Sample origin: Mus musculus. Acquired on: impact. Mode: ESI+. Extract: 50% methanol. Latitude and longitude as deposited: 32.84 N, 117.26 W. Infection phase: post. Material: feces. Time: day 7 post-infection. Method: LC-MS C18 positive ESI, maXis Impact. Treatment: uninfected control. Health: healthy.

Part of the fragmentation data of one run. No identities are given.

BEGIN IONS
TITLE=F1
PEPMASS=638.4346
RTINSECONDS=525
99.086 40
117.096 100
133.091 39
157.128 29
175.139 58
233.179 32
313.203 35
389.251 56
447.297 64
481.264 32
505.335 47
563.377 38
621.417 32
635.080 30
END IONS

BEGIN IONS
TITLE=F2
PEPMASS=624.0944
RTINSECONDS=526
89.066 26
99.087 13
115.081 19
117.096 47
133.092 26
166.095 13
175.136 27
371.245 13
389.253 31
447.296 35
505.336 22
563.379 18
611.363 18
622.029 100
END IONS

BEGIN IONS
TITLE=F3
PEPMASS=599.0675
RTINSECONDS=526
103.045 16
117.096 30
175.138 23
331.211 17
389.253 36
421.209 12
447.292 24
505.334 19
563.374 12
596.057 92
596.394 100
596.728 38
597.063 18
597.402 11
END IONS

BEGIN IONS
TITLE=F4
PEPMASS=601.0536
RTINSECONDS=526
117.096 13
133.091 7
175.138 9
331.216 5
363.167 7
371.244 5
389.256 10
421.208 5
425.243 6
447.296 14
505.335 6
512.313 6
595.333 6
601.053 100
END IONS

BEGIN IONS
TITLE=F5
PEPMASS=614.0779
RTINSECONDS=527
103.043 6
117.096 9
133.092 5
157.108 5
175.137 11
331.217 8
389.255 10
447.297 9
505.341 8
610.734 76
611.070 100
611.402 56
611.741 22
612.070 10
END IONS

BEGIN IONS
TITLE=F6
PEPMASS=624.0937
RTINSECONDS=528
99.085 18
117.096 48
133.092 29
157.127 23
175.137 22
313.200 22
389.255 44
447.296 35
505.337 44
553.322 22
563.375 19
611.363 27
621.410 19
622.028 100
END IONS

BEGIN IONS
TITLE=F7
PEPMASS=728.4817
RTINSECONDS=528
117.096 8
157.109 3
157.126 3
175.138 4
186.129 3
389.218 3
389.252 4
447.262 3
447.293 3
505.304 4
505.333 3
563.345 3
679.429 3
728.481 100
END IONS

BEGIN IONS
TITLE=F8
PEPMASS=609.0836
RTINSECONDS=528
115.080 25
117.097 100
133.091 48
175.138 43
233.179 26
313.201 43
389.253 71
393.210 45
447.296 65
451.255 25
505.336 68
509.294 28
563.382 39
567.338 26
END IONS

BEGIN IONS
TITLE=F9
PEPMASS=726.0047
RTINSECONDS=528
99.086 40
115.081 40
117.096 100
157.109 34
175.138 70
233.180 34
389.221 36
389.250 40
447.263 45
447.290 45
505.333 28
563.347 34
621.384 26
679.425 28
END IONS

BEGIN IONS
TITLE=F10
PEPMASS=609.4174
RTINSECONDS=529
89.066 31
117.096 86
133.091 41
175.137 68
331.211 33
389.253 75
393.212 47
447.295 100
451.257 42
498.311 30
505.338 61
509.291 38
563.381 59
567.338 40
END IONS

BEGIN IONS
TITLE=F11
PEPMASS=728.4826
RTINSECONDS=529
99.086 3
117.096 7
175.137 6
186.128 3
331.214 3
389.216 3
389.253 4
447.291 4
505.329 4
563.344 3
563.372 3
621.391 3
679.430 3
728.482 100
END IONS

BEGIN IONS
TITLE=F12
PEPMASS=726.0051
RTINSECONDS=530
108.093 30
115.080 33
117.097 100
175.137 88
233.180 46
389.217 33
389.256 47
447.257 31
447.289 41
505.334 37
563.340 43
679.421 31
722.499 98
722.993 66
END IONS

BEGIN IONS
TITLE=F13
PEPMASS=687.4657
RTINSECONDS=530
89.067 50
99.087 43
117.096 87
133.091 100
144.082 47
157.126 43
175.138 90
177.118 83
233.180 46
447.293 45
629.421 75
629.756 88
630.094 45
684.448 81
END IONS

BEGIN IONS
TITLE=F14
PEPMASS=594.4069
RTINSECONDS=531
117.096 78
157.126 32
175.136 55
233.179 39
331.209 50
389.250 100
447.290 72
505.333 75
523.314 33
563.373 43
581.352 42
591.048 34
591.387 35
592.382 34
END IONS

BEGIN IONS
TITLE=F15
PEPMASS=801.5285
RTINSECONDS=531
117.096 7
157.110 3
157.127 3
175.137 6
186.129 4
233.178 4
389.255 4
447.295 4
505.339 4
593.354 3
651.388 3
709.437 4
767.476 3
801.529 100
END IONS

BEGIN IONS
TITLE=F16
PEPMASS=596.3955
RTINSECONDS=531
117.097 12
133.092 6
175.138 9
313.202 6
331.210 8
349.186 6
389.251 15
407.227 5
418.257 8
447.291 15
505.332 13
563.379 9
581.357 6
596.395 100
END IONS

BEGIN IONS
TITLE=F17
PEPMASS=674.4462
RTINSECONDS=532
117.097 12
133.091 9
166.095 6
175.138 6
177.117 7
389.250 7
447.290 6
615.080 6
670.960 32
671.458 23
671.758 5
671.962 6
672.091 6
674.443 100
END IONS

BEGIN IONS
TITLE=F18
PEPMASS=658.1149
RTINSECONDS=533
115.081 55
117.096 100
133.091 87
144.083 44
157.128 41
175.138 78
177.118 56
233.179 54
389.253 48
447.295 56
621.421 45
654.764 45
655.090 52
655.432 46
END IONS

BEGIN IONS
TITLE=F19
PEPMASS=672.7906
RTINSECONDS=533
117.097 15
133.091 12
157.126 9
175.138 20
177.120 9
389.253 16
447.292 12
505.337 12
615.084 10
669.437 22
669.771 10
669.952 23
670.457 100
670.958 66
END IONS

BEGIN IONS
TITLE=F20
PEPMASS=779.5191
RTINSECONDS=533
117.097 8
157.127 3
175.137 5
186.129 5
389.253 4
433.247 3
447.295 4
491.284 3
505.336 3
549.326 3
607.370 3
665.410 3
723.452 3
779.516 100
END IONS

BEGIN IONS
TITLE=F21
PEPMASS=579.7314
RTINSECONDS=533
117.096 91
133.091 37
144.082 35
175.138 61
299.142 78
313.202 36
389.258 100
421.241 42
447.297 66
505.337 68
563.374 39
576.371 60
576.707 50
577.041 36
END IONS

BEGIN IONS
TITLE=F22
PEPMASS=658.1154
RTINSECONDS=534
87.050 40
89.066 40
99.086 43
117.096 100
133.091 70
175.137 64
177.114 46
389.253 66
447.292 81
505.336 43
621.420 56
654.759 39
655.092 40
655.387 50
END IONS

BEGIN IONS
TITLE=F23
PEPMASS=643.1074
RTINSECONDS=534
89.066 57
99.085 42
117.096 100
133.091 84
157.127 36
175.138 82
177.116 39
233.178 41
389.252 50
447.294 48
563.380 40
621.420 32
640.081 70
640.412 61
END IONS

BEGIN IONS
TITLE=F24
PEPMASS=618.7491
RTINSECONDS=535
103.044 15
117.096 36
175.138 27
233.178 25
313.203 14
363.166 22
389.253 26
447.294 38
505.335 27
563.376 18
615.408 73
615.741 100
616.078 56
616.741 16
END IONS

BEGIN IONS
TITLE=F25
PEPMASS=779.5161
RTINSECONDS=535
99.087 3
117.096 8
157.111 3
157.125 3
175.138 8
186.130 5
233.178 5
389.252 4
447.295 4
549.326 3
563.371 3
722.813 4
723.460 4
779.516 100
END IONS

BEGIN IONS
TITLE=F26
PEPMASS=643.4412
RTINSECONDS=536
89.067 27
99.087 43
117.097 100
133.091 59
175.138 58
233.178 32
389.254 54
437.239 28
447.295 65
505.336 49
563.374 47
611.364 33
621.421 30
640.411 28
END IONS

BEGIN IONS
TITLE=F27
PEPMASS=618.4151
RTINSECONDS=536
99.086 11
117.096 21
133.090 10
175.137 17
389.252 15
447.294 18
505.332 13
563.381 9
595.331 9
615.055 10
615.406 98
615.741 100
616.075 55
616.412 27
END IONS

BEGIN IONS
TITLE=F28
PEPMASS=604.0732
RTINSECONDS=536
87.051 37
117.096 76
175.137 36
233.178 28
313.203 40
389.254 60
447.292 56
505.339 45
519.315 28
563.377 33
600.731 64
601.063 100
601.397 78
601.736 42
END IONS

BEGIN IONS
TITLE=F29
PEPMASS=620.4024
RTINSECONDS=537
117.096 19
133.090 10
175.138 13
313.202 7
331.213 9
363.162 8
389.253 15
447.295 20
505.332 14
563.380 11
595.331 7
617.409 9
617.645 10
620.402 100
END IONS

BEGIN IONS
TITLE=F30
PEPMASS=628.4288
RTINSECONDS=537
117.097 51
133.091 25
175.137 33
223.068 61
225.049 26
285.012 34
299.065 48
355.073 100
356.075 39
359.031 30
389.254 38
447.294 40
505.334 31
625.383 29
END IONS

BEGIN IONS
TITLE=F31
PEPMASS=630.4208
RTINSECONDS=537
117.096 10
223.067 35
225.047 12
285.014 20
299.066 31
355.073 61
356.074 20
357.070 13
359.032 13
371.104 17
389.255 9
447.296 12
505.335 9
630.417 100
END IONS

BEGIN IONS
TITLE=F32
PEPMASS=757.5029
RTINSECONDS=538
99.086 3
117.097 8
157.126 3
175.138 5
233.180 3
389.217 3
389.252 5
447.259 4
447.293 5
505.334 4
621.384 3
679.427 3
737.476 3
757.503 100
END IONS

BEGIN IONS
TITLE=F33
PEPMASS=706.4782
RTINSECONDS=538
87.050 21
89.065 23
99.086 23
115.082 21
117.096 55
133.092 37
157.128 20
175.138 43
177.117 22
233.178 19
447.290 22
697.439 19
703.457 29
706.471 100
END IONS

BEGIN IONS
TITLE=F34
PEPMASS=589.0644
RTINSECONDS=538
117.096 59
175.139 68
299.141 85
300.146 58
301.155 39
331.210 40
371.241 36
389.252 77
447.296 69
563.374 35
586.054 100
586.392 92
586.728 53
587.547 56
END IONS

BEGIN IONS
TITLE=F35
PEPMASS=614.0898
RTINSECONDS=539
87.050 38
115.081 36
117.096 100
157.127 41
175.137 63
349.187 38
355.073 43
389.250 68
447.293 80
505.330 66
563.374 35
581.353 47
611.392 65
611.897 43
END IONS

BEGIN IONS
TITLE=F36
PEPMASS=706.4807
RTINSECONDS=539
89.066 57
99.086 78
115.081 55
117.097 95
133.091 100
144.081 41
157.128 57
175.137 78
177.117 51
233.178 45
648.768 48
649.103 69
703.125 48
703.459 68
END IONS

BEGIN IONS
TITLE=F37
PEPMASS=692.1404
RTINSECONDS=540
99.085 39
115.081 48
117.096 100
133.091 95
157.126 42
175.137 87
177.118 42
447.295 50
505.333 41
563.375 40
634.095 34
688.450 33
688.779 62
689.121 40
END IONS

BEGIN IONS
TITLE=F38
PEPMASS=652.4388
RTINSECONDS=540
89.065 34
99.087 41
103.046 40
115.080 32
117.096 100
133.091 36
175.139 40
563.375 37
630.085 60
630.422 66
649.421 70
649.750 61
650.094 35
650.409 43
END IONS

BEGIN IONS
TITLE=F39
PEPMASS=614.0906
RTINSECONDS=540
117.097 97
133.091 57
175.138 49
233.181 38
313.203 40
331.212 41
349.185 47
389.254 100
447.294 90
505.336 79
523.311 41
563.378 56
610.729 43
611.392 60
END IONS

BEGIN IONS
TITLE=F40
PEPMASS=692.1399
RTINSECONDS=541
87.051 41
99.086 54
115.081 52
117.096 100
133.090 71
157.127 49
175.138 81
177.117 53
233.179 39
389.253 35
447.296 40
505.335 41
688.782 83
689.120 54
END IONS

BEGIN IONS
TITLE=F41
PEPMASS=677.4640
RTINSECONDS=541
89.065 40
115.080 34
117.097 100
133.091 78
175.138 76
177.117 43
233.181 32
389.252 35
405.249 29
447.290 37
619.754 27
667.432 27
674.109 52
674.444 49
END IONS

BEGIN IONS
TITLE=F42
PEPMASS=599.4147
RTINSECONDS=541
117.096 100
133.091 50
157.127 38
175.138 75
233.180 36
331.210 43
389.253 81
447.294 97
505.340 52
537.328 40
563.379 46
595.365 47
596.056 31
596.381 36
END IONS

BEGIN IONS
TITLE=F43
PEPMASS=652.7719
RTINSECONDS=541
115.082 27
117.097 60
133.091 30
157.125 36
175.138 53
389.254 35
447.297 44
505.335 43
563.346 27
563.380 28
649.425 100
649.763 97
650.094 40
650.429 52
END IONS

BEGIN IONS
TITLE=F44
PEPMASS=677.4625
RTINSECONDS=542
87.050 21
89.066 30
99.085 34
115.082 33
117.097 100
133.091 53
157.126 26
175.138 55
177.117 36
233.179 28
447.296 31
505.337 23
674.108 26
674.439 31
END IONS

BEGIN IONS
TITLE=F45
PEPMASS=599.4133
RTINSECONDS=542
99.087 33
117.097 76
175.138 57
331.213 37
389.252 100
390.258 35
421.244 36
447.292 77
479.286 37
505.336 85
563.381 49
595.369 51
596.058 36
596.388 45
END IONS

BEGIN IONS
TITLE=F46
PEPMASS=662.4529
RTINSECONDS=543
87.050 42
99.086 52
115.080 55
117.097 94
133.091 100
157.128 55
175.138 71
177.118 68
233.179 58
447.293 55
659.433 88
659.694 52
659.767 79
660.098 48
END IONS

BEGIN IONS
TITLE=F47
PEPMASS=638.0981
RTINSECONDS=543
87.050 66
103.045 30
117.096 100
175.138 71
313.201 35
363.168 33
389.253 62
447.296 60
505.334 46
621.419 36
634.747 72
635.086 94
635.422 55
635.754 30
END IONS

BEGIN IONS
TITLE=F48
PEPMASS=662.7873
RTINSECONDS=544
89.066 32
99.086 31
115.082 41
117.096 100
133.091 70
157.127 36
175.138 69
177.116 33
233.178 42
389.254 44
447.288 45
505.336 38
593.390 37
659.436 55
END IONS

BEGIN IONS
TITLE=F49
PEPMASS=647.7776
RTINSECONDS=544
89.066 45
99.087 44
115.081 39
117.096 100
133.092 56
157.128 43
175.138 65
177.118 32
389.257 46
447.292 32
505.337 48
644.756 74
645.092 70
645.428 41
END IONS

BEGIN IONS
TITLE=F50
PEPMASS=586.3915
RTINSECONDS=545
117.096 15
299.142 14
301.158 9
331.212 7
371.244 6
389.252 14
403.249 6
447.297 15
448.294 6
461.288 5
505.337 9
563.379 6
584.380 6
586.390 100
END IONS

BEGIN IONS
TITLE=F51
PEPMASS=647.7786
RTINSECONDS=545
89.066 32
99.087 39
115.082 40
117.096 100
133.091 56
157.126 30
175.137 59
177.119 30
233.179 36
389.252 30
447.294 38
644.754 43
645.094 50
645.426 37
END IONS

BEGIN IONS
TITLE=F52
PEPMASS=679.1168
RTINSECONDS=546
117.096 16
133.091 9
175.137 9
233.178 6
313.203 6
389.253 13
447.293 12
455.273 6
505.335 10
563.377 12
597.346 6
621.417 9
677.411 6
679.115 100
END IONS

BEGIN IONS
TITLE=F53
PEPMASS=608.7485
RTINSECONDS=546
87.050 36
103.044 26
117.097 71
175.137 47
233.180 37
313.201 34
331.210 32
389.253 100
447.296 70
497.303 26
505.334 52
563.374 44
605.728 47
606.068 31
END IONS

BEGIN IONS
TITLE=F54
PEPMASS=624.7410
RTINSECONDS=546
117.097 16
133.092 7
157.126 8
175.138 15
233.180 8
313.200 9
331.212 9
389.254 13
447.294 13
505.338 13
563.380 10
621.413 9
622.030 28
624.739 100
END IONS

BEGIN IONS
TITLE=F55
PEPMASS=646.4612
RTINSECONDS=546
89.066 44
115.081 39
117.097 100
133.091 46
175.137 68
389.253 56
447.295 61
505.337 45
563.375 51
621.420 51
643.414 47
644.083 42
644.410 45
644.758 57
END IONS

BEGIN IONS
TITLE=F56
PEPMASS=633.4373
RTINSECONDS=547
87.050 40
89.066 46
99.086 43
117.097 100
133.091 52
157.126 40
175.137 69
177.117 40
389.253 66
447.291 68
505.336 64
621.416 47
630.414 51
631.912 44
END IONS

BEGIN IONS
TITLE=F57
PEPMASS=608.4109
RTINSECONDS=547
103.045 68
117.096 84
175.139 62
313.203 38
371.244 39
389.255 89
447.295 100
505.335 53
526.330 41
563.375 43
605.403 84
605.735 66
606.072 43
606.403 37
END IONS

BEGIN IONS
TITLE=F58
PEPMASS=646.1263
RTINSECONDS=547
99.085 40
117.096 100
133.091 49
175.137 68
233.178 52
389.254 73
447.292 81
505.333 71
563.376 51
621.419 42
625.380 43
643.399 40
644.081 52
644.419 75
END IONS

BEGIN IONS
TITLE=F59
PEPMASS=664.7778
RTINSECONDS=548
87.050 10
117.096 20
133.090 10
175.138 11
389.253 22
433.266 10
437.239 11
447.295 25
462.281 10
505.334 22
563.378 17
611.362 11
621.421 13
664.775 100
END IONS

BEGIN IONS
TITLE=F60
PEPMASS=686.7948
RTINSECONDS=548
99.086 44
103.043 30
117.097 100
133.090 33
157.126 44
175.137 91
389.257 30
447.294 37
505.333 36
664.100 51
664.438 70
683.443 61
683.785 40
684.449 42
END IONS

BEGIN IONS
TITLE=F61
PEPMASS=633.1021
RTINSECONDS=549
87.050 42
89.065 44
99.085 40
117.096 100
133.091 41
157.128 44
175.137 83
389.251 79
447.291 84
505.334 62
563.376 63
621.418 48
630.080 50
630.414 46
END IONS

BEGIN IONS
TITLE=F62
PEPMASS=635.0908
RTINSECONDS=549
115.081 5
117.096 12
133.090 5
175.137 7
313.202 5
349.187 6
389.250 10
447.292 14
505.334 9
563.376 7
621.416 8
632.158 7
632.405 6
635.088 100
END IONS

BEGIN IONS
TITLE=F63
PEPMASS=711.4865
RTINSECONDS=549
87.050 31
99.087 55
115.081 34
117.096 100
133.091 70
157.127 41
175.137 71
177.117 47
233.180 40
695.456 28
707.790 27
708.132 67
708.459 46
708.802 27
END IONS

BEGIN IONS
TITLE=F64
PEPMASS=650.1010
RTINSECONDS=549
117.096 22
133.091 8
175.137 10
313.203 9
389.252 19
393.210 9
411.249 10
447.295 19
505.336 17
563.380 18
621.417 10
625.374 12
648.440 9
650.099 100
END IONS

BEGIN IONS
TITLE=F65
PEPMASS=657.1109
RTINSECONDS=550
99.086 44
117.097 100
133.092 46
157.128 49
175.136 77
389.251 47
447.293 50
505.337 52
634.752 69
635.094 80
635.420 57
654.089 59
654.427 66
654.759 56
END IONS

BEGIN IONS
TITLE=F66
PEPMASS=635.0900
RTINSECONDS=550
99.087 5
117.097 12
133.091 6
175.138 10
313.203 5
331.212 6
349.185 8
389.247 14
447.291 18
476.299 6
505.334 14
563.374 13
621.418 8
635.089 100
END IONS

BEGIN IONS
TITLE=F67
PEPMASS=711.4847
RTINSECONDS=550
87.050 35
89.065 30
99.086 38
115.080 43
117.097 100
133.091 69
157.127 29
175.137 63
177.118 36
233.178 40
707.795 50
708.127 71
708.464 62
708.797 32
END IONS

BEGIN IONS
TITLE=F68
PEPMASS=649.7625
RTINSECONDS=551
117.096 15
175.138 15
233.180 7
313.203 7
331.210 7
389.255 14
393.213 8
411.248 6
447.295 17
505.338 11
563.375 11
621.418 8
625.379 8
649.764 100
END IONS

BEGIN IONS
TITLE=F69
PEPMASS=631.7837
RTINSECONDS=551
117.096 41
175.137 28
313.202 19
349.185 21
389.250 39
407.228 19
447.293 48
505.331 45
563.376 32
621.415 32
628.373 19
629.409 100
629.744 85
630.080 60
END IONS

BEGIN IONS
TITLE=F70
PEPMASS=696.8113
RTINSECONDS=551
87.050 44
99.086 43
115.081 35
117.096 100
133.091 94
157.127 57
175.138 84
177.117 55
233.178 48
463.292 31
681.440 33
693.456 71
693.790 56
694.122 39
END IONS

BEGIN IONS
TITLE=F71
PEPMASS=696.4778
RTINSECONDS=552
87.050 28
89.066 52
99.086 47
115.081 41
117.097 100
133.091 80
157.128 54
175.138 60
177.116 48
389.252 29
505.330 27
693.116 27
693.454 54
693.790 42
END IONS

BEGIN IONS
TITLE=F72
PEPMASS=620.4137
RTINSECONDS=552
117.095 10
157.109 4
175.137 6
233.179 5
313.202 8
331.214 5
389.255 13
447.296 12
454.286 4
505.340 10
537.330 4
563.377 7
595.368 6
620.414 100
END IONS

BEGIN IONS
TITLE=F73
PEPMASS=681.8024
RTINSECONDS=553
87.050 34
89.066 42
99.086 35
115.080 54
117.097 100
133.092 56
157.126 42
175.138 85
177.116 44
233.179 40
447.291 33
678.784 65
679.115 57
679.451 79
END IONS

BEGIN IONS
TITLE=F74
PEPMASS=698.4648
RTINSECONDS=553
89.066 7
99.085 6
115.082 5
117.096 11
133.091 11
175.138 8
177.117 9
233.178 5
389.252 7
447.293 7
505.333 6
563.375 6
696.461 5
698.463 100
END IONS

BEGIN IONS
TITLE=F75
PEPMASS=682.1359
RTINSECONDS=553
89.066 50
99.086 33
115.081 31
117.097 100
133.091 58
157.127 43
175.138 57
177.116 35
447.295 31
505.336 30
563.375 31
678.782 33
679.111 40
679.451 58
END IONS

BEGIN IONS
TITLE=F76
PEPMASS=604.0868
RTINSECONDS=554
99.086 32
117.096 70
175.138 49
233.179 31
313.203 40
331.211 31
377.216 41
389.255 86
435.257 33
447.294 100
505.336 75
519.341 29
551.342 35
563.375 58
END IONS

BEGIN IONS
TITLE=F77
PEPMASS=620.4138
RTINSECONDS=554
99.086 5
117.096 9
157.124 5
175.139 7
313.199 5
331.214 5
389.254 12
425.265 5
447.296 12
483.305 5
505.334 10
512.330 5
563.378 9
620.413 100
END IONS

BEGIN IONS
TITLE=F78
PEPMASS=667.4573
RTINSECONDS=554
87.050 50
89.066 30
117.096 100
133.091 47
157.128 32
175.137 52
177.116 32
233.178 33
389.251 41
463.290 30
623.397 30
651.432 36
664.103 41
664.440 65
END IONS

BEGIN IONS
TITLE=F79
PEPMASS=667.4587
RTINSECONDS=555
87.050 68
89.066 37
99.086 54
115.080 41
117.096 100
133.091 73
157.128 46
175.138 75
177.117 41
233.179 37
447.293 45
505.335 35
593.389 39
664.435 61
END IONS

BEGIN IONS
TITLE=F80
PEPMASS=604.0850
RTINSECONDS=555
117.097 93
151.090 38
175.135 62
313.201 40
331.212 42
389.257 72
435.259 37
447.294 100
461.289 46
493.302 48
505.336 81
563.376 46
600.727 63
601.066 46
END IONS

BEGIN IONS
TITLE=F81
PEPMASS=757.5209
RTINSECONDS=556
117.096 11
157.127 4
175.138 8
186.128 4
233.179 5
331.213 4
389.253 7
447.295 10
505.336 9
563.378 7
621.419 7
679.461 6
737.502 4
757.521 100
END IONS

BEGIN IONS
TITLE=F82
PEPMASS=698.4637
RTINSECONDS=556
89.065 5
117.096 12
133.091 7
157.127 5
175.137 11
389.254 12
447.297 12
505.337 12
563.377 9
621.421 9
655.394 5
679.467 5
696.468 5
698.462 100
END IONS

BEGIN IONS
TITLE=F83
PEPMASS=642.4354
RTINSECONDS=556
117.097 36
133.092 16
175.137 26
389.253 28
447.295 24
505.333 21
563.374 15
620.415 14
621.423 16
639.423 100
639.758 96
640.096 53
640.421 34
640.914 13
END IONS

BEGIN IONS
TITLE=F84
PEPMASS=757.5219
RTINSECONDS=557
117.096 9
157.108 4
157.127 3
175.138 6
186.129 5
233.180 5
389.254 7
447.295 9
505.336 8
563.377 7
621.420 7
679.463 6
737.504 4
757.521 100
END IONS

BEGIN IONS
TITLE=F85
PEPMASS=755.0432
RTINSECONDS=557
99.086 38
117.096 100
157.127 41
175.138 92
186.129 34
233.178 50
331.213 29
389.253 71
447.296 85
505.336 77
563.376 74
621.421 57
679.459 47
737.503 38
END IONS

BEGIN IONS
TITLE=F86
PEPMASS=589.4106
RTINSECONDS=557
117.096 52
331.212 33
371.246 31
389.255 81
391.236 31
429.285 28
447.294 100
449.281 38
505.338 68
507.314 36
563.375 40
565.358 39
586.056 29
586.386 31
END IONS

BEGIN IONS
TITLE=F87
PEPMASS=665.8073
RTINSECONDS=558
117.096 84
133.092 46
175.139 66
233.179 29
313.203 27
389.252 41
393.214 35
447.295 58
505.337 58
563.376 47
621.417 40
663.435 100
663.767 85
664.103 78
END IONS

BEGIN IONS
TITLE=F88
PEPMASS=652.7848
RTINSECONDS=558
87.050 44
115.081 35
117.096 100
133.090 41
157.127 47
175.138 70
233.179 43
349.188 35
389.249 47
447.290 79
505.333 59
563.376 48
621.420 38
649.425 39
END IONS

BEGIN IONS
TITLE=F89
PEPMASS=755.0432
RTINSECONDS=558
99.086 39
117.096 100
157.109 37
157.127 41
175.137 90
186.128 42
233.179 60
389.254 75
447.295 89
505.337 98
563.379 69
621.420 66
679.461 46
737.505 47
END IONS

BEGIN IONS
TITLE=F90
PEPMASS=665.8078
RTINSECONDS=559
117.096 43
133.091 18
175.137 32
313.201 16
389.251 31
393.213 21
447.294 35
505.337 29
563.377 28
621.419 27
625.379 18
663.432 79
663.769 100
664.102 64
END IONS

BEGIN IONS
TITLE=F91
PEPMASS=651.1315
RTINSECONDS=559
115.081 38
117.096 100
133.091 42
157.127 38
175.137 76
389.252 62
447.292 71
505.331 63
563.371 56
621.414 59
639.392 37
648.760 70
649.095 79
649.429 87
END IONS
